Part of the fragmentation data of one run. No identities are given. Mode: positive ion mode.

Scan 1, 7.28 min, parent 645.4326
mass: 104.109 105.107 107.969 123.079 132.103 132.993 136.086 178.114 184.073 236.139 320.155 325.178 326.935 351.201 353.200 362.278 363.287 366.888 371.169 375.245 389.212 405.203 411.215 425.132 425.278 426.487 442.185 475.282 496.739 510.306 539.853 575.472 585.243 601.463 639.475 643.260
INTENSITY: 100 21 14 16 36 14 14 17 16 20 22 17 16 16 17 20 17 16 19 15 17 16 14 17 18 14 14 16 17 18 18 16 15 18 14 14

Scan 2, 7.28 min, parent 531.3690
mass: 123.084 137.011 150.128 153.054 163.081 200.182 209.110 227.105 236.926 241.147 243.943 251.129 292.152 299.256 308.225 325.899 367.204 373.243 377.244 383.228 384.936 403.847 404.167 406.848 422.253 426.882 427.495 428.257 445.376 448.211 484.257 494.276 510.985 513.336 514.378 529.371
INTENSITY: 61 88 89 100 55 73 57 84 46 47 45 81 51 76 64 64 72 51 55 49 59 70 50 88 47 78 77 72 59 82 43 66 51 53 65 59

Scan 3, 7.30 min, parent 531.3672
mass: 140.148 179.069 187.079 207.097 225.108 229.055 236.148 239.031 261.157 274.925 307.087 308.899 319.179 350.884 353.090 355.867 357.141 360.261 367.184 367.276 373.230 391.334 418.323 461.324 464.453 465.810 473.302 513.366 514.355 528.331
INTENSITY: 76 73 72 66 42 71 65 56 51 56 57 47 57 48 44 49 33 67 49 65 49 99 43 30 20 53 100 24 61 39

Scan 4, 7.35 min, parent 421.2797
mass: 105.071 112.993 121.098 131.003 134.032 146.036 146.139 147.046 147.115 149.023 165.016 181.105 183.119 220.934 222.912 237.171 241.933 293.181 312.148 315.140 328.892 332.189 347.282 350.274 353.219 365.300 368.208 386.282 401.304 403.288 404.279 405.291 406.796 413.292 419.276 419.322
INTENSITY: 12 12 13 29 14 12 16 15 24 12 14 11 14 15 12 11 12 11 12 16 11 15 18 13 12 18 13 12 25 100 29 26 13 12 12 15

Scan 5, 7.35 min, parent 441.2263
mass: 166.032 171.005 173.135 183.057 192.939 197.077 211.095 213.109 223.134 226.946 239.054 240.928 242.925 245.036 259.162 267.289 281.102 296.903 299.756 313.806 325.160 329.091 345.234 362.309 379.200 381.217 392.025 397.279 417.279 429.201 437.924 438.240 439.228 439.262 441.222
INTENSITY: 41 34 55 46 37 43 35 39 54 32 32 35 52 45 27 38 45 32 35 35 35 30 30 52 21 50 26 38 31 36 23 23 43 37 100

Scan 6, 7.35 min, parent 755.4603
mass: 134.997 136.079 150.067 191.119 216.920 241.179 260.169 332.918 347.913 349.124 351.142 351.344 353.208 354.098 354.213 355.216 371.174 381.229 385.281 395.215 399.217 403.282 404.278 425.259 427.224 436.846 441.375 488.309 496.456 546.850 566.788 568.419 571.308 581.168 606.393 706.769
INTENSITY: 10 12 7 13 11 10 11 9 9 13 6 7 100 10 35 14 7 11 17 7 7 19 11 15 9 9 8 8 12 11 7 7 8 7 8 10

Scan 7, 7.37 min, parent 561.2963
mass: 94.079 97.106 104.104 132.104 135.004 176.987 192.180 195.004 195.096 196.009 210.979 220.933 227.132 240.925 293.282 297.164 306.161 323.179 324.156 331.237 331.840 337.995 347.256 367.320 368.325 369.340 401.252 425.262 428.270 469.258 493.331 497.885 499.280 503.300 503.353 559.394
INTENSITY: 11 11 10 10 7 10 9 100 8 7 8 9 10 8 8 8 7 8 10 11 10 11 7 43 9 7 7 12 10 9 8 7 8 7 8 8

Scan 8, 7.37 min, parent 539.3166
mass: 97.101 107.965 110.105 125.130 140.068 155.008 155.094 162.936 165.164 185.152 193.172 225.187 231.039 253.133 269.094 274.135 275.158 276.281 277.251 295.160 346.811 353.088 353.200 367.324 368.324 369.183 375.103 379.273 401.244 413.669 425.285 440.196 463.379 481.237 505.843 523.272
INTENSITY: 15 14 13 12 17 15 19 17 16 13 12 19 13 13 13 16 15 13 18 12 17 21 12 100 33 13 13 13 12 21 14 16 15 12 13 13

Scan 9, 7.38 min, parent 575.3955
mass: 123.086 136.928 158.965 165.167 191.072 192.956 249.149 253.139 254.153 276.165 302.249 309.209 367.254 369.351 402.836 403.280 405.220 429.333 435.258 435.312 460.838 463.825 470.324 471.390 487.285 501.310 503.258 504.246 515.313 521.255 531.407 559.417 563.893 572.288 572.426 573.357
INTENSITY: 47 62 62 78 53 53 54 46 52 54 57 59 77 47 48 49 56 58 58 77 52 48 54 46 49 53 100 89 72 67 48 56 67 75 53 83

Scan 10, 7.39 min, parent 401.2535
mass: 91.055 95.081 103.048 105.070 107.083 129.016 137.142 139.003 140.049 141.090 147.076 149.132 169.108 174.134 183.110 199.038 205.114 218.958 228.185 241.163 247.133 251.002 253.135 255.175 257.061 275.164 287.119 293.160 299.177 313.217 323.232 337.124 357.186 359.118 383.220 399.310
INTENSITY: 23 16 13 18 20 15 12 10 18 14 12 15 15 14 11 12 18 10 16 12 14 12 13 23 11 11 13 12 16 11 22 11 16 14 14 100

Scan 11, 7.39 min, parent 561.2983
mass: 104.108 123.037 158.967 166.178 195.005 196.010 197.007 197.113 220.931 235.134 236.139 269.035 270.031 285.150 288.730 293.279 310.906 312.883 316.940 367.321 368.322 369.326 379.265 383.438 399.228 413.295 415.325 445.296 448.282 459.271 489.822 503.370 505.305 514.811 521.152 561.304
INTENSITY: 14 10 8 11 100 12 8 11 13 11 9 10 11 8 9 8 9 11 9 40 13 15 13 10 13 11 9 8 8 12 11 9 10 8 9 8

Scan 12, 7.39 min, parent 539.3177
mass: 95.087 106.068 113.126 123.121 135.004 135.115 137.137 139.118 141.092 165.089 179.114 181.087 193.121 220.097 226.958 235.137 240.968 248.171 251.125 266.115 289.183 293.278 354.056 357.036 367.320 367.383 368.325 394.862 395.436 395.480 413.271 442.482 463.357 477.419 520.126 527.907
INTENSITY: 17 20 15 20 22 19 20 17 15 18 21 15 14 14 14 19 16 18 23 14 15 14 19 14 100 17 29 16 19 20 16 19 21 20 16 15

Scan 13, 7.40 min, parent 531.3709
mass: 150.128 175.041 181.080 193.047 199.063 209.078 219.961 235.128 260.907 263.152 271.111 282.862 302.148 325.195 331.256 355.852 381.290 383.228 415.252 417.325 431.297 443.349 445.283 446.334 469.400 471.389 473.323 474.328 474.375 485.138 486.361 497.356 511.808 529.280 529.320 529.362
INTENSITY: 77 55 87 94 51 72 62 57 54 81 100 83 46 65 64 51 58 55 42 71 55 52 42 32 74 52 45 55 38 65 59 55 49 55 96 77

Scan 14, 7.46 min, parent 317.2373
mass: 91.053 91.069 105.070 106.073 107.086 109.070 115.059 117.070 118.080 119.085 119.099 120.088 120.110 122.068 129.071 130.083 131.085 132.089 133.104 142.080 143.083 145.101 147.115 155.093 159.110 161.136 168.096 173.138 175.150 187.104 189.182 195.040 213.167 216.188 223.145 273.940
INTENSITY: 33 17 100 17 19 24 25 20 16 32 19 23 18 21 30 17 49 29 29 21 17 31 17 24 20 20 22 18 18 20 19 17 18 20 17 22

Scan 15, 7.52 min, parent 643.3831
mass: 111.084 111.118 184.135 223.095 253.192 254.086 284.182 319.141 325.201 327.197 337.709 339.903 341.134 341.180 342.182 342.267 343.181 345.162 347.192 348.428 356.228 359.194 360.186 361.206 377.886 392.284 399.057 438.127 477.253 513.105 541.755 581.099 587.131 591.324 641.343 641.418
INTENSITY: 5 4 4 4 4 5 6 6 5 4 5 5 4 100 31 3 14 4 5 4 7 12 4 5 4 7 4 4 5 5 6 5 4 4 4 3

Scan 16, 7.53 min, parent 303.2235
mass: 91.055 93.070 95.086 105.070 107.086 109.102 116.060 117.074 119.087 121.101 122.107 128.063 131.085 133.102 135.116 136.122 143.085 145.104 147.117 149.098 149.129 155.057 155.086 159.118 161.097 161.133 165.094 171.122 173.129 174.143 175.106 185.135 187.149 192.124 213.163 219.135
INTENSITY: 32 29 28 54 32 100 18 20 50 66 34 17 47 75 26 17 19 37 61 27 31 18 31 31 27 40 18 28 28 27 24 33 19 18 25 25

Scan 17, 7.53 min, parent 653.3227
mass: 117.091 162.136 176.083 198.970 200.117 208.143 215.132 221.138 247.136 253.027 260.149 325.069 332.173 348.208 355.289 379.214 443.273 444.141 513.303 531.325 532.325 544.198 557.296 558.306 561.278 575.310 576.319 577.308 578.277 591.338 593.320 594.329 595.325 609.347 635.330 636.338
INTENSITY: 18 19 17 17 19 21 18 21 18 18 19 18 25 48 19 17 19 17 19 42 27 25 36 31 25 100 45 21 20 27 53 26 32 33 65 45

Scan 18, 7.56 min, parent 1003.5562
mass: 153.050 163.068 164.080 165.051 165.083 167.069 177.090 179.069 181.085 189.125 190.127 191.077 193.085 194.090 205.102 214.135 215.100 215.107 216.142 221.113 245.117 246.118 283.207 285.146 308.225 355.224 367.133 369.203 372.176 373.235 374.237 375.241 633.464 653.353 654.344 797.821
INTENSITY: 5 5 14 5 5 5 5 5 9 6 5 5 9 4 4 5 6 5 5 5 42 6 6 4 5 21 4 7 4 100 30 7 5 10 11 5

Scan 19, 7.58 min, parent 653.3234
mass: 139.017 143.087 184.077 193.102 237.097 243.101 247.152 292.890 314.211 317.146 323.153 323.207 332.169 353.117 362.168 388.831 398.898 401.223 459.274 477.358 483.258 491.346 521.142 550.330 557.332 561.292 575.313 576.312 578.334 587.068 593.315 594.319 617.335 625.421 635.328 636.331
INTENSITY: 28 26 26 28 24 28 23 25 30 31 26 25 23 24 23 23 25 28 28 27 26 25 25 24 25 41 73 43 25 25 82 47 30 25 100 92

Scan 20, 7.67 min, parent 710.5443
mass: 140.960 158.970 173.057 194.935 200.954 226.943 239.968 276.145 288.925 341.171 347.883 352.243 355.224 355.748 356.044 356.231 357.254 358.418 376.329 377.187 377.319 378.334 379.248 379.339 380.228 380.337 381.242 382.784 423.235 436.317 494.790 515.869 598.217 631.869 651.409 685.789
INTENSITY: 10 13 9 9 11 9 9 10 10 15 12 12 100 8 8 18 11 12 11 14 11 96 32 33 8 10 12 9 11 11 13 12 8 11 13 13

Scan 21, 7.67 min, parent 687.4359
mass: 101.066 194.132 216.085 226.955 236.920 247.161 249.114 264.922 305.169 307.143 317.178 331.228 332.947 335.257 351.224 352.194 355.042 355.224 355.279 356.231 359.209 359.252 368.907 378.337 379.203 381.466 383.244 402.812 414.875 452.324 465.283 480.843 487.847 599.001 631.359 652.312
INTENSITY: 15 11 15 13 8 13 9 10 8 9 15 9 10 14 12 8 12 100 9 16 16 17 12 9 12 9 8 18 12 11 10 12 11 16 10 10

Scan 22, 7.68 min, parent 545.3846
mass: 142.933 147.081 150.067 151.073 155.067 184.079 186.055 233.949 235.134 242.940 273.137 274.062 277.108 279.116 280.225 297.102 331.191 333.837 334.288 377.906 378.328 385.171 391.162 405.252 407.277 413.292 429.337 432.203 432.857 443.174 453.811 459.275 471.338 498.093 498.351 502.348
INTENSITY: 44 91 67 67 48 57 100 58 67 33 68 54 63 39 67 71 53 49 68 47 32 67 38 52 76 44 38 37 37 58 60 33 49 32 57 54

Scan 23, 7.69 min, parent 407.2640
mass: 123.115 139.003 143.047 149.135 153.128 169.041 184.070 185.087 187.115 212.171 215.118 235.085 235.128 249.004 256.136 260.943 281.175 282.177 283.184 284.884 285.167 295.157 295.878 296.157 297.170 298.324 304.891 317.210 319.191 343.229 349.194 356.153 387.236 390.301 404.435 405.259
INTENSITY: 35 21 38 47 31 38 33 26 28 37 36 21 19 36 29 31 100 34 26 45 32 83 27 35 38 28 35 29 22 31 31 24 26 34 21 24

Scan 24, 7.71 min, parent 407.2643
mass: 117.065 123.922 135.110 138.985 140.958 149.028 167.105 179.138 182.164 184.116 184.984 209.127 219.097 222.186 237.110 246.820 255.178 268.862 279.063 281.173 282.181 283.182 295.154 296.154 297.163 304.905 318.221 321.167 332.268 341.248 346.240 348.848 371.192 405.207 405.240 405.353
INTENSITY: 12 11 11 14 13 18 11 14 14 17 17 10 14 14 11 10 13 18 15 50 14 16 100 27 15 13 13 11 11 11 12 16 16 16 15 17

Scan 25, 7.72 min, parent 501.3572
mass: 123.079 158.962 167.041 185.079 220.939 226.948 247.105 259.989 262.904 264.973 275.131 284.951 287.143 294.941 298.888 299.201 304.071 367.227 391.847 397.235 406.254 413.198 417.205 433.196 436.047 439.090 452.227 453.246 456.792 459.284 469.792 483.237 486.348 496.877 499.191 499.337
INTENSITY: 61 100 40 34 41 48 40 45 50 59 52 75 61 34 26 48 51 41 26 50 25 33 59 35 38 56 50 32 34 32 48 38 41 32 38 43

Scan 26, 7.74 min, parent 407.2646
mass: 123.117 127.112 149.024 172.876 174.105 189.168 191.102 192.958 195.068 203.107 222.079 224.915 233.063 261.097 264.031 282.170 292.084 295.149 296.162 296.371 297.180 305.249 309.173 313.256 319.187 323.006 331.227 335.664 346.277 347.211 348.313 349.171 350.217 402.751 405.187 405.271
INTENSITY: 51 44 59 39 65 30 37 42 36 27 34 45 46 42 37 28 47 100 25 17 42 27 18 26 49 38 40 32 37 31 37 52 34 18 37 27

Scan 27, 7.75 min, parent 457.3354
mass: 107.971 127.108 135.052 135.082 191.072 211.106 220.197 226.952 242.924 253.138 260.913 277.184 284.877 292.073 299.186 313.199 314.225 315.164 320.903 331.213 332.217 342.256 367.261 369.220 389.255 395.345 415.199 421.259 457.342
INTENSITY: 13 12 12 11 14 7 6 8 9 12 14 8 10 13 10 16 12 8 4 23 16 4 11 11 13 10 11 11 100

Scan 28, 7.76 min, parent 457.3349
mass: 105.066 123.040 132.990 140.981 155.040 177.096 181.082 202.022 227.126 237.109 247.089 295.198 296.197 296.954 297.167 313.204 320.868 321.246 331.231 337.161 341.230 345.182 365.186 367.242 369.213 387.256 401.303 411.344 415.195 424.821 435.229 454.498
INTENSITY: 49 35 52 44 54 35 42 36 33 42 43 60 42 17 50 53 100 30 21 29 57 51 38 28 46 43 67 32 28 40 55 30

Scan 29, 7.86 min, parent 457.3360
mass: 155.017 204.061 216.115 219.100 231.078 231.133 237.024 241.992 242.919 245.054 253.047 262.921 275.078 275.164 315.116 322.146 333.103 342.102 343.198 344.188 347.219 349.232 365.198 371.185 373.239 383.868 398.204 415.273 448.713 451.885 453.413 454.113 455.186 455.284 455.318
INTENSITY: 38 72 68 47 40 58 58 23 60 45 56 59 34 49 40 22 46 38 100 25 60 59 48 40 37 39 59 59 30 29 24 34 46 40 55

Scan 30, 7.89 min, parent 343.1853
mass: 105.001 105.071 107.017 107.054 107.089 117.076 119.019 119.087 121.100 131.085 133.100 135.126 143.087 145.106 147.122 151.117 153.026 154.030 155.067 157.100 162.099 167.039 173.062 175.042 184.046 187.042 189.031 189.105 193.053 195.065 207.066 211.071 261.116 265.109 327.201 332.725
INTENSITY: 46 46 54 68 48 59 47 100 55 49 53 63 71 51 55 59 77 93 49 47 49 61 53 49 85 51 53 53 49 53 47 54 56 49 48 53

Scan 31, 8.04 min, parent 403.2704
mass: 111.048 123.042 128.950 129.063 131.085 132.859 167.146 176.945 179.145 183.070 195.101 203.140 222.999 226.954 232.077 244.141 273.146 274.160 285.129 295.050 318.973 321.177 331.258 332.898 349.900 359.186 363.290 363.347 364.295 385.205 385.271 385.322 386.275 387.270 388.097 401.254
INTENSITY: 11 11 7 9 10 4 10 9 13 9 9 13 11 11 6 7 17 8 9 6 5 4 12 8 5 4 20 4 19 6 100 11 18 8 5 10

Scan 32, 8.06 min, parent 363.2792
mass: 95.085 99.077 107.086 109.068 109.102 121.102 123.081 123.116 124.086 133.102 135.082 135.118 137.097 137.130 147.121 149.096 149.135 150.140 159.120 160.126 161.135 165.130 179.144 180.145 182.056 193.158 215.176 233.189 251.220 275.203 289.217 295.222 303.269 307.230 308.227 331.263
INTENSITY: 12 4 16 6 12 8 91 13 13 16 11 5 10 6 8 5 9 8 9 4 6 4 100 15 4 6 4 4 4 13 6 5 4 25 8 7

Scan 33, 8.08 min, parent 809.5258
mass: 158.959 184.075 226.947 233.121 278.893 301.160 336.281 336.929 342.190 343.184 383.248 385.256 403.281 404.287 407.286 427.210 427.247 428.250 429.261 430.103 430.259 431.252 432.194 433.213 468.908 488.906 503.222 553.266 580.740 584.323 605.050 624.779 794.554 806.578 807.520 807.578
INTENSITY: 13 16 21 13 12 10 11 18 11 11 10 11 60 29 11 12 59 41 100 12 19 14 11 13 12 14 11 12 9 9 12 11 11 13 11 9

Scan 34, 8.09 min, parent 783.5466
mass: 163.083 184.073 283.123 307.206 312.967 362.934 365.197 370.671 372.904 378.930 385.267 385.296 386.276 387.259 395.202 403.283 403.354 404.285 405.288 407.285 425.222 427.227 427.255 429.237 445.237 446.859 451.165 554.263 565.825 579.402 587.290 718.230 748.408 780.519 780.574 781.535
INTENSITY: 7 9 7 6 8 9 9 7 8 10 16 10 7 6 7 100 12 39 11 7 8 9 14 9 7 6 8 11 9 7 7 8 6 18 6 7

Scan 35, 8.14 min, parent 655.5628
mass: 167.015 175.023 226.967 247.149 260.088 262.923 275.154 288.926 292.217 338.269 339.152 339.288 339.357 340.293 340.329 341.266 341.296 383.224 383.256 384.261 385.253 397.858 403.291 407.812 423.239 427.250 429.241 453.179 454.850 490.831 515.321 521.329 521.988 542.742 558.799 593.344
INTENSITY: 6 6 7 10 7 6 7 7 9 8 11 100 7 17 7 6 6 7 7 9 8 6 8 7 6 9 8 7 7 8 7 7 6 7 6 7

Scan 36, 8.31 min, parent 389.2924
mass: 93.072 97.065 100.084 109.068 117.070 121.063 123.079 123.115 129.068 133.099 135.081 145.106 149.023 149.065 159.122 161.131 163.150 177.128 178.133 179.144 180.147 187.118 191.150 193.146 205.164 219.177 237.168 265.197 267.058 273.069 276.784 293.205 298.218 317.218 348.262 357.278
INTENSITY: 16 11 14 14 20 18 75 15 11 18 12 15 15 17 13 27 15 13 16 100 45 15 13 18 14 12 12 13 13 15 13 12 18 11 11 11

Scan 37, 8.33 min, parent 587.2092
mass: 129.992 133.101 150.128 158.957 174.944 221.075 237.972 242.912 277.185 300.152 333.146 339.167 377.848 417.108 431.186 443.291 456.244 478.242 481.188 483.219 495.135 497.183 499.280 500.205 502.808 503.303 511.224 514.211 527.206 528.223 529.202 543.242 544.245 545.246 585.259 585.339
INTENSITY: 37 33 39 40 33 26 47 39 25 48 48 38 32 37 56 33 25 25 37 40 29 26 27 28 36 25 39 40 37 40 48 100 37 31 37 38

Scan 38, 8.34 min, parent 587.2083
mass: 111.078 128.952 176.945 195.101 267.122 301.211 365.186 369.190 425.255 435.216 453.336 454.282 475.334 482.219 483.216 484.219 501.242 505.180 507.827 510.265 511.214 512.213 515.276 527.208 528.227 529.371 535.787 541.218 542.042 542.325 543.234 543.290 544.229 571.369 584.333 585.445
INTENSITY: 45 62 48 55 38 51 44 35 45 42 38 34 32 49 35 63 33 34 34 37 100 38 30 66 33 44 42 51 30 35 37 42 31 42 37 30

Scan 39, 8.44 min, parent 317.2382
mass: 91.054 97.100 105.070 107.087 117.070 118.076 119.085 121.102 129.069 131.089 132.095 133.104 134.108 135.082 135.115 141.072 143.084 145.103 147.119 148.124 149.133 151.149 159.119 160.118 161.132 169.100 171.118 173.131 175.146 187.121 189.169 193.128 197.131 211.145 214.165 285.226
INTENSITY: 16 17 100 35 75 17 36 51 24 86 17 78 23 17 35 29 25 42 37 18 20 16 17 16 32 40 21 20 22 25 16 16 25 27 16 17

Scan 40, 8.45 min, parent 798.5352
mass: 127.043 131.081 133.103 158.967 162.139 180.230 184.075 185.079 186.079 200.957 215.171 217.160 226.960 236.929 243.940 244.220 278.226 285.229 286.226 306.865 308.872 309.229 332.234 344.199 359.247 425.215 445.821 464.185 480.896 483.829 512.885 647.376 777.415 780.539 781.557 795.627
INTENSITY: 6 7 8 6 7 7 100 9 6 6 8 10 11 5 7 8 6 6 9 6 6 5 13 8 7 8 6 8 7 6 8 7 5 7 5 6

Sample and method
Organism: Acropora yongei
Acquired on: maXis
Material: coral tissue extract
Extract: 70% methanol
Method: C18 UPLC, positive ESI, maXis Q-TOF
Project: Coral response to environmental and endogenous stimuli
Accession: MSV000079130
